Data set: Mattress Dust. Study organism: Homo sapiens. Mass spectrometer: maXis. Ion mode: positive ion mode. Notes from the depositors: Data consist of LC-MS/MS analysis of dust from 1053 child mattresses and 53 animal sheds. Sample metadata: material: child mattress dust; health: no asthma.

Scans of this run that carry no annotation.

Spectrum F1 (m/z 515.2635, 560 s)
142.940 : 6,
231.142 : 3,
395.311 : 3,
435.308 : 4,
513.355 : 2,
515.263 : 100

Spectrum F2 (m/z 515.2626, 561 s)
133.086 : 7,
142.940 : 12,
395.307 : 6,
396.316 : 5,
515.261 : 100

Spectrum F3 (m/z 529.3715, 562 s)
313.228 : 3,
529.369 : 100

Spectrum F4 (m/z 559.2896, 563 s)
142.940 : 4,
439.343 : 6,
440.338 : 3,
479.328 : 4,
559.287 : 100

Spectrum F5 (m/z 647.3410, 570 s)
311.293 : 3,
527.392 : 6,
528.399 : 4,
645.420 : 3,
647.340 : 100

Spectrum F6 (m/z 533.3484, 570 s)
133.086 : 14,
144.075 : 8,
166.091 : 9,
177.111 : 8,
525.285 : 6,
531.380 : 6,
533.346 : 100

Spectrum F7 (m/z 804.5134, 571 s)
122.070 : 3,
133.086 : 12,
144.076 : 6,
166.091 : 10,
177.112 : 8,
178.121 : 3,
188.103 : 5,
210.116 : 5,
221.143 : 6,
225.263 : 3,
232.125 : 3,
289.158 : 3,
721.497 : 4,
804.512 : 100

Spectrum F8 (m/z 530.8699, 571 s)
133.087 : 100,
144.079 : 71,
155.102 : 35,
177.113 : 95,
221.142 : 37,
331.178 : 31,
333.187 : 62,
377.213 : 34,
419.221 : 31,
525.293 : 37,
529.367 : 71

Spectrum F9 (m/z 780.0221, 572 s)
131.071 : 25,
133.086 : 100,
144.077 : 65,
166.091 : 36,
175.095 : 24,
177.111 : 78,
184.071 : 45,
188.101 : 29,
221.140 : 48,
232.131 : 22,
289.161 : 21,
422.401 : 21,
659.458 : 24,
780.019 : 26

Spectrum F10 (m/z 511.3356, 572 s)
133.086 : 11,
144.077 : 4,
166.090 : 7,
177.113 : 9,
333.191 : 5,
377.216 : 6,
397.271 : 5,
481.265 : 4,
509.363 : 5,
511.334 : 100

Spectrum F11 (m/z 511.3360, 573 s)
133.086 : 14,
144.077 : 8,
166.089 : 7,
177.112 : 9,
283.268 : 5,
289.160 : 6,
441.326 : 6,
511.333 : 100

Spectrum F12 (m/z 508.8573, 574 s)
133.086 : 100,
144.075 : 50,
166.089 : 71,
177.111 : 79,
333.189 : 65,
377.211 : 43,
421.239 : 47,
481.269 : 82

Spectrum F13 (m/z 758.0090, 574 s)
125.002 : 9,
133.086 : 33,
144.077 : 32,
166.090 : 29,
177.115 : 28,
184.074 : 100,
188.102 : 19,
210.115 : 10,
221.141 : 13,
225.255 : 8,
232.129 : 9,
289.163 : 8,
369.295 : 8,
377.214 : 10

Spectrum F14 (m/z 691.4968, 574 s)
691.368 : 7,
691.496 : 100

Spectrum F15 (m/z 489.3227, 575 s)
133.087 : 8,
166.089 : 5,
177.112 : 5,
377.217 : 8,
437.231 : 5,
481.257 : 6,
489.323 : 100

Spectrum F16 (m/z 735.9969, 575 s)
133.086 : 100,
144.078 : 58,
155.100 : 30,
166.091 : 58,
177.112 : 93,
188.104 : 50,
221.139 : 31,
232.128 : 38,
254.143 : 31,
289.159 : 33,
325.272 : 63,
333.187 : 41,
436.339 : 72,
701.397 : 27

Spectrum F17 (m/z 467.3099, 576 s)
133.087 : 9,
144.078 : 5,
177.112 : 5,
333.191 : 5,
437.233 : 8,
467.308 : 100

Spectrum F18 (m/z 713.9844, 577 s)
133.086 : 95,
144.078 : 74,
166.091 : 100,
177.112 : 94,
188.103 : 44,
210.117 : 40,
221.139 : 18,
225.258 : 17,
265.164 : 21,
287.150 : 19,
289.165 : 38,
333.189 : 23,
419.229 : 18,
551.303 : 20

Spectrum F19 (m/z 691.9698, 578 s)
124.078 : 20,
133.085 : 88,
144.078 : 100,
166.089 : 65,
177.112 : 85,
188.104 : 28,
221.137 : 33,
232.127 : 17,
289.164 : 17,
333.188 : 23,
334.190 : 14,
375.197 : 23,
377.219 : 19,
613.333 : 22

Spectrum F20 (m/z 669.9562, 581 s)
133.085 : 100,
144.075 : 56,
166.090 : 66,
177.110 : 59,
188.106 : 26,
210.116 : 27,
221.138 : 21,
232.129 : 24,
254.142 : 21,
289.162 : 35,
333.190 : 33,
419.224 : 17,
463.250 : 17,
657.363 : 18

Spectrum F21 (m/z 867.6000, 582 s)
779.538 : 5,
867.599 : 100

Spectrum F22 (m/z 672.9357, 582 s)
133.084 : 7,
144.076 : 7,
166.091 : 4,
177.111 : 8,
188.103 : 7,
657.361 : 4,
672.935 : 100

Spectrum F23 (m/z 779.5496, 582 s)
177.114 : 1,
184.076 : 1,
779.550 : 100

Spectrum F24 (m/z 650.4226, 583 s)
102.068 : 2,
133.085 : 7,
144.076 : 5,
166.090 : 4,
177.113 : 4,
188.104 : 4,
210.116 : 2,
221.138 : 2,
289.164 : 2,
333.192 : 2,
375.203 : 2,
647.470 : 22,
648.471 : 17,
650.421 : 100

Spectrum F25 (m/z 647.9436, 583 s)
133.087 : 54,
144.079 : 53,
166.090 : 100,
177.112 : 40,
188.102 : 30,
221.140 : 28,
265.166 : 22,
287.144 : 24,
289.163 : 31,
333.194 : 24,
613.337 : 27

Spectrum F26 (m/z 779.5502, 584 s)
133.086 : 1,
184.073 : 1,
779.549 : 100

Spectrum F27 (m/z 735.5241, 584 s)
184.071 : 1,
735.524 : 100

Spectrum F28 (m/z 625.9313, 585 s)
133.088 : 100,
144.077 : 50,
145.083 : 19,
166.091 : 47,
177.113 : 81,
188.102 : 34,
210.116 : 19,
221.139 : 32,
254.142 : 19,
289.161 : 28,
309.195 : 19,
333.186 : 24,
437.235 : 22,
613.345 : 23

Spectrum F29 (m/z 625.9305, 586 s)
133.087 : 100,
166.093 : 37,
177.111 : 78,
188.102 : 42,
221.141 : 32,
333.184 : 36

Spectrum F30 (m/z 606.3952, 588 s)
144.078 : 5,
177.113 : 5,
603.444 : 100,
604.447 : 81,
606.395 : 67

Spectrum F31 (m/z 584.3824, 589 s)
133.087 : 10,
144.076 : 5,
166.091 : 5,
177.113 : 5,
188.104 : 4,
221.135 : 3,
333.187 : 2,
525.298 : 2,
569.310 : 2,
584.381 : 100

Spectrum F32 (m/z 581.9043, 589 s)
133.086 : 100,
144.075 : 32,
166.090 : 48,
177.112 : 82,
289.164 : 68,
333.188 : 30,
377.206 : 30

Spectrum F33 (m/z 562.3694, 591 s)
559.418 : 100,
560.421 : 73,
562.368 : 65

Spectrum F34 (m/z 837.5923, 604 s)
383.315 : 3,
837.590 : 100

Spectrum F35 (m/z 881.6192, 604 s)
133.086 : 5,
881.619 : 100

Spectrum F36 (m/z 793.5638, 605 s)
793.565 : 100

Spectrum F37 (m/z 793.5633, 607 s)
793.565 : 100

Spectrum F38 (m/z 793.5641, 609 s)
184.071 : 3,
793.562 : 100

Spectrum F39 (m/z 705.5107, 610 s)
184.073 : 3,
705.509 : 100

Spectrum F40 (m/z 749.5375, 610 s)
184.072 : 5,
747.485 : 4,
749.536 : 100

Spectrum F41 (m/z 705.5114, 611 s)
705.387 : 7,
705.508 : 100

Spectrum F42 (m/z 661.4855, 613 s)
661.357 : 10,
661.484 : 100

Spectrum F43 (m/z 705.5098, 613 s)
184.075 : 2,
703.468 : 2,
705.511 : 100

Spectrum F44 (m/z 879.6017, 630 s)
305.980 : 5,
311.294 : 6,
312.299 : 5,
879.601 : 100

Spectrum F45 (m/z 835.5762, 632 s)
184.073 : 3,
309.280 : 5,
311.295 : 8,
312.302 : 7,
752.491 : 4,
752.995 : 4,
833.564 : 4,
835.577 : 100

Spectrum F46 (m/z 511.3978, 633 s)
511.398 : 100

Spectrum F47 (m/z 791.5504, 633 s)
184.072 : 4,
311.295 : 5,
312.296 : 6,
791.550 : 100

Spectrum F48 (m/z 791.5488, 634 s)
184.074 : 2,
311.294 : 5,
312.296 : 3,
708.963 : 3,
789.532 : 6,
791.547 : 100

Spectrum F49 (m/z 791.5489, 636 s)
184.073 : 6,
312.296 : 6,
313.306 : 5,
708.457 : 8,
708.963 : 13,
789.531 : 10,
791.545 : 100

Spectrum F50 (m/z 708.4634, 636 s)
133.088 : 4,
166.091 : 4,
177.115 : 4,
184.078 : 5,
377.213 : 5,
421.237 : 4,
704.500 : 4,
705.500 : 12,
706.504 : 5,
708.461 : 100

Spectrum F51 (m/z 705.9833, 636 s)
117.092 : 5,
133.088 : 7,
144.077 : 8,
166.090 : 8,
177.115 : 5,
184.075 : 5,
188.104 : 4,
333.197 : 4,
377.216 : 7,
703.496 : 100

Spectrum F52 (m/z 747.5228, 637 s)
184.073 : 2,
311.295 : 4,
312.296 : 4,
745.506 : 2,
747.522 : 100

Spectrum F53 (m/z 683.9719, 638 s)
133.085 : 30,
144.077 : 44,
166.091 : 40,
177.111 : 33,
188.105 : 18,
215.134 : 14,
289.161 : 13,
311.295 : 100,
312.296 : 39,
421.244 : 17,
680.445 : 14,
683.975 : 14

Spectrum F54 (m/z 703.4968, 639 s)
184.074 : 1,
311.296 : 2,
312.297 : 3,
313.299 : 2,
701.466 : 1,
703.497 : 100

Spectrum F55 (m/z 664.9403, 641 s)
133.088 : 8,
166.093 : 8,
177.111 : 6,
311.297 : 8,
661.477 : 20,
662.480 : 9,
663.440 : 6,
664.939 : 100

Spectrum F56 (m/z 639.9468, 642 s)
133.088 : 94,
144.078 : 69,
166.088 : 57,
177.113 : 100,
311.297 : 90,
312.300 : 51,
377.215 : 38,
421.245 : 37,
579.538 : 40

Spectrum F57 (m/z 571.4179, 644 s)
287.145 : 3,
571.418 : 100

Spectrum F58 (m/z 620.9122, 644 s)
144.075 : 7,
617.447 : 6,
620.912 : 100

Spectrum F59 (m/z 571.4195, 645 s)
571.419 : 100

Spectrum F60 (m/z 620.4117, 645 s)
133.087 : 5,
144.075 : 5,
177.115 : 9,
441.347 : 5,
617.442 : 5,
620.411 : 100
